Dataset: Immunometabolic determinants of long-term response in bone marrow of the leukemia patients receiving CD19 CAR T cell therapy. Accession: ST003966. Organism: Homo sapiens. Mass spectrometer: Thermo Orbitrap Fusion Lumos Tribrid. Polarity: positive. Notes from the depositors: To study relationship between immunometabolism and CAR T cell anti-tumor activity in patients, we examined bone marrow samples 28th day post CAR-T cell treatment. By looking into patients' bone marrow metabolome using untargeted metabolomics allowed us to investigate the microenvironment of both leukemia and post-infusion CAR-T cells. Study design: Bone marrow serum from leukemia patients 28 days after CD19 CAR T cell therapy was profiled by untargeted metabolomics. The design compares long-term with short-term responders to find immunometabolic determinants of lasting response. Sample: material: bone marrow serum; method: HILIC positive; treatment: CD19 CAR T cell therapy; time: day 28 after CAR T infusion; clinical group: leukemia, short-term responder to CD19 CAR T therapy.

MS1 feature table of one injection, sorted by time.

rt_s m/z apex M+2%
49 485.0430 6.1e5 -
49 499.1112 6.0e5 -
49 264.1429 5.0e5 -
49 400.2540 4.7e5 -
49 352.0848 4.1e5 -
49 273.0758 3.9e5 -
49 255.1015 3.4e5 -
50 114.0913 1.1e6 -
50 102.1277 8.5e5 -
50 300.1596 6.6e5 -
50 139.1230 5.9e5 -
50 264.1465 4.7e5 -
50 271.0600 2.6e5 -
50 419.2346 2.1e6 -
50 363.1720 1.3e6 -
50 274.1438 9.4e5 -
50 251.0468 4.2e5 -
50 95.0604 2.0e5 -
51 411.0891 1.8e6 -
52 232.0061 3.7e5 -
52 152.0706 2.8e5 -
53 610.1840 1.8e6 38
53 776.2317 1.8e6 58
53 536.1652 1.5e6 -
53 680.4798 1.2e6 -
53 684.2025 5.3e5 -
53 382.0445 4.1e5 -
53 685.2027 4.1e5 -
53 202.2166 4.0e5 -
53 259.0297 2.9e5 -
53 256.3000 2.5e5 -
53 366.3224 2.2e5 -
53 232.0276 1.7e5 -
53 429.0887 2.0e6 25
53 337.2738 1.6e6 -
53 195.1226 1.4e6 -
53 383.1012 9.4e5 -
53 654.3317 7.6e5 -
53 394.1317 7.0e5 -
53 515.3575 5.9e5 -
53 359.0284 5.9e5 -
53 634.5402 5.6e5 -
53 503.1074 5.1e5 -
53 311.2582 4.9e5 -
53 365.3201 4.7e5 -
53 636.5557 3.9e5 -
53 237.0794 3.6e5 -
53 341.0176 3.1e5 -
53 610.5396 2.8e5 -
53 601.5187 2.8e5 -
53 320.7004 2.7e5 -
53 617.5135 2.6e5 -
53 232.9856 2.1e5 -
53 335.2581 2.0e5 -
53 306.0467 1.9e5 -
53 638.5711 1.7e5 -
54 281.0511 2.1e6 13
54 308.0258 1.8e6 -
54 124.0869 1.7e6 -
54 74.0964 1.4e6 -
54 637.3050 1.1e6 -
54 322.0778 9.9e5 -
54 473.3177 9.2e5 -
54 224.0634 8.7e5 -
54 537.1490 7.9e5 -
54 225.0607 7.7e5 -
54 519.1386 7.3e5 -
54 373.0804 6.2e5 -
54 249.0587 6.1e5 -
54 250.0559 4.8e5 -
54 225.0430 4.2e5 -
54 149.0448 4.2e5 -
54 327.0931 4.1e5 -
54 250.0381 4.0e5 -
54 285.0097 3.6e5 -
54 457.1201 3.5e5 -
54 218.1540 3.2e5 -
54 309.0826 3.1e5 -
54 283.0305 2.7e5 -
54 521.1364 2.1e5 -
54 207.0320 1.9e5 -
54 428.1716 1.8e5 -
54 447.3826 1.2e6 -
54 114.0913 1.1e6 -
54 463.1305 9.2e5 -
54 352.3574 7.9e5 -
54 332.8716 7.8e5 -
54 498.8039 6.3e5 -
54 97.0760 5.9e5 -
54 239.1489 5.5e5 -
54 484.2538 5.1e5 -
54 165.1134 4.3e5 -
54 565.4032 4.0e5 -
54 581.3987 3.7e5 -
54 395.2063 3.0e5 -
54 126.1107 2.9e5 -
54 335.2793 2.7e5 -
54 167.0554 2.4e5 -
54 310.2015 1.7e5 -
55 357.2147 1.1e6 -
55 368.1154 7.0e5 -
55 250.1188 4.9e5 -
55 582.4049 4.5e5 -
55 149.0233 2.5e5 -
55 270.2792 1.8e5 -
56 583.4137 1.1e6 -
56 165.0910 1.1e6 -
56 566.4110 9.6e5 -
56 584.4205 9.1e5 -
56 460.2035 5.1e5 -
56 217.1047 4.5e5 -
56 283.1751 1.9e5 -
56 416.3649 2.0e6 -
56 445.3676 1.9e6 -
56 383.0431 1.7e6 -
56 446.3736 1.6e6 -
56 285.2214 1.5e6 -
56 384.9776 1.3e6 -
56 428.3641 9.6e5 -
56 303.2321 8.1e5 -
56 427.3571 7.8e5 -
56 445.1774 7.6e5 -
56 552.4286 7.3e5 -
56 630.6181 6.8e5 -
56 648.6286 6.3e5 -
56 567.4168 5.8e5 -
56 321.2426 4.3e5 -
56 228.0197 3.7e5 -
56 292.1181 3.5e5 -
56 219.0571 3.2e5 -
56 330.2640 2.5e5 -
56 259.1693 2.0e5 -
56 413.2170 1.9e5 -
56 443.3520 1.8e5 -
56 113.0597 1.8e5 -
57 520.5082 1.4e6 -
57 331.2635 1.2e6 -
57 424.3271 7.9e5 -
57 585.4280 7.7e5 -
57 280.1366 7.0e5 -
57 229.1435 5.8e5 -
57 208.1696 5.2e5 -
57 175.1482 5.0e5 -
57 173.1326 4.8e5 -
57 179.1067 3.4e5 -
57 191.1431 3.2e5 -
57 159.1168 3.2e5 -
57 147.1169 3.1e5 -
57 145.1012 2.9e5 -
57 345.2270 2.2e5 -
57 410.3114 2.0e6 -
57 350.3264 1.4e6 -
57 417.3716 1.4e6 -
57 468.3529 1.3e6 -
57 435.3832 1.3e6 -
57 419.3886 1.0e6 -
57 437.3988 9.8e5 -
57 658.5095 9.7e5 -
57 538.5191 8.1e5 -
57 411.3835 7.8e5 -
57 434.3130 6.8e5 -
57 415.3571 5.8e5 -
57 526.3951 5.8e5 -
57 409.3681 4.7e5 -
57 383.3307 4.2e5 -
57 328.1097 3.0e5 -
57 195.1378 3.0e5 -
57 305.2687 2.6e5 -
57 84.0808 1.8e5 -
58 512.3791 1.6e6 -
58 352.3211 1.5e6 -
58 394.3527 1.4e6 -
58 491.3742 1.3e6 -
58 333.2060 1.0e6 -
58 354.3368 8.8e5 -
58 213.1637 5.9e5 -
58 451.3781 5.6e5 -
58 513.3866 2.0e6 -
58 351.2742 1.7e6 -
58 123.1168 1.6e6 -
58 381.2978 1.4e6 -
58 285.2791 1.3e6 -
58 178.2868 1.0e6 -
58 338.2537 1.0e6 -
58 256.2637 9.8e5 -
58 380.3372 4.7e5 -
59 382.2800 1.9e6 -
59 247.2422 1.8e6 -
59 438.3791 1.6e6 -
59 383.3159 1.6e6 -
59 337.2736 1.3e6 -
59 556.4058 1.3e6 -
59 80.0495 7.8e5 -
59 115.0542 1.9e6 -
59 337.2588 1.9e6 -
59 468.8449 1.6e6 -
59 89.0597 1.3e6 -
59 336.3261 1.2e6 -
59 343.1289 7.0e5 -
60 491.3586 1.5e6 -
